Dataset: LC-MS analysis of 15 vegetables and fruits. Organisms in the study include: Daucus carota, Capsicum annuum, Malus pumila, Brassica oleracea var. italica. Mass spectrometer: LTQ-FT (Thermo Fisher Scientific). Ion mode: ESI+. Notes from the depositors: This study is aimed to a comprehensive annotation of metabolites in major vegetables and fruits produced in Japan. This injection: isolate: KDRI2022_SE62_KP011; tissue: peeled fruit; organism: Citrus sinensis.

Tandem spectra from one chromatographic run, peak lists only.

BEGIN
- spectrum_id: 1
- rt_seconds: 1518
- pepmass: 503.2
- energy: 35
494.4 -> 50
486.4 -> 52
485.3 -> 100
467.2 -> 43
459.4 -> 18
457.2 -> 26
374.1 -> 36
347.1 -> 28
341.1 -> 15
336.0 -> 17
334.3 -> 22
328.7 -> 33
305.2 -> 29
290.0 -> 18
268.3 -> 21
259.2 -> 33
240.9 -> 20
157.0 -> 15
END

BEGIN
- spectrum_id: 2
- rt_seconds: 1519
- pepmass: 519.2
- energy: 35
502.5 -> 14
501.1 -> 100
482.9 -> 19
444.3 -> 86
426.1 -> 37
417.9 -> 31
398.1 -> 22
376.0 -> 17
375.3 -> 19
357.3 -> 37
356.1 -> 33
329.1 -> 22
322.3 -> 19
314.2 -> 16
265.1 -> 32
237.0 -> 22
195.0 -> 20
181.0 -> 33
END

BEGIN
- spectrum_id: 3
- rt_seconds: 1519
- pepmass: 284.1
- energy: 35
266.9 -> 100
266.3 -> 29
265.3 -> 3
248.2 -> 3
239.2 -> 2
180.0 -> 5
169.1 -> 4
162.9 -> 5
152.0 -> 33
104.9 -> 20
86.9 -> 2
END

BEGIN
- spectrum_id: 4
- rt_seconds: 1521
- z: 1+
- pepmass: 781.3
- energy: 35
743.7 -> 47
727.5 -> 28
690.9 -> 24
649.4 -> 37
626.6 -> 24
623.3 -> 51
619.4 -> 63
617.3 -> 24
559.4 -> 21
516.0 -> 100
515.1 -> 28
475.2 -> 68
428.6 -> 59
415.4 -> 87
409.2 -> 52
325.3 -> 9
296.4 -> 38
265.0 -> 72
END

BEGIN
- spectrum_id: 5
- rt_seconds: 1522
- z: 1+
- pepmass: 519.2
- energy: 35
501.1 -> 87
494.8 -> 29
476.6 -> 56
473.2 -> 42
458.4 -> 38
454.2 -> 42
444.3 -> 41
402.8 -> 23
398.2 -> 26
357.3 -> 40
355.2 -> 23
329.0 -> 100
321.4 -> 22
314.0 -> 27
283.2 -> 21
275.1 -> 26
267.0 -> 60
176.8 -> 35
END

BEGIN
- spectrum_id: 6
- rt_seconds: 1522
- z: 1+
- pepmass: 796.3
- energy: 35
760.7 -> 100
759.3 -> 19
742.5 -> 23
681.3 -> 56
662.5 -> 75
646.4 -> 53
597.7 -> 32
513.7 -> 53
496.5 -> 9
460.4 -> 34
442.8 -> 18
349.2 -> 9
307.2 -> 8
264.4 -> 7
END

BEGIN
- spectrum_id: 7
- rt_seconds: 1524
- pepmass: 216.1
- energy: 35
198.0 -> 100
125.9 -> 27
END

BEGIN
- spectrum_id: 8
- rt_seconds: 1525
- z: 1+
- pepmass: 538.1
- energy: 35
520.2 -> 12
409.1 -> 79
334.0 -> 100
317.2 -> 4
306.1 -> 13
231.1 -> 5
END

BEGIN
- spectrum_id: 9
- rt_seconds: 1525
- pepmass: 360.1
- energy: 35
351.1 -> 7
343.0 -> 31
342.1 -> 100
332.2 -> 9
325.0 -> 39
324.3 -> 29
316.2 -> 10
306.9 -> 6
296.2 -> 19
293.8 -> 6
289.0 -> 10
280.2 -> 12
270.0 -> 6
234.2 -> 13
228.1 -> 31
200.1 -> 13
198.1 -> 12
180.0 -> 12
END

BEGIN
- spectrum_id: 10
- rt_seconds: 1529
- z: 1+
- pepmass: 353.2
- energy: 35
322.2 -> 100
310.1 -> 56
292.1 -> 3
191.0 -> 55
160.0 -> 51
148.0 -> 11
END

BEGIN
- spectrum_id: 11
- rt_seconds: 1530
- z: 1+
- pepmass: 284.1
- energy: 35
266.9 -> 5
151.9 -> 100
END

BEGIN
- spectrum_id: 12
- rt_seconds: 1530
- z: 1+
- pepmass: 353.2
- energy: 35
336.1 -> 3
323.1 -> 100
322.3 -> 17
311.1 -> 53
310.1 -> 8
293.3 -> 3
192.1 -> 46
191.0 -> 23
161.1 -> 33
160.0 -> 28
149.1 -> 6
148.0 -> 5
END
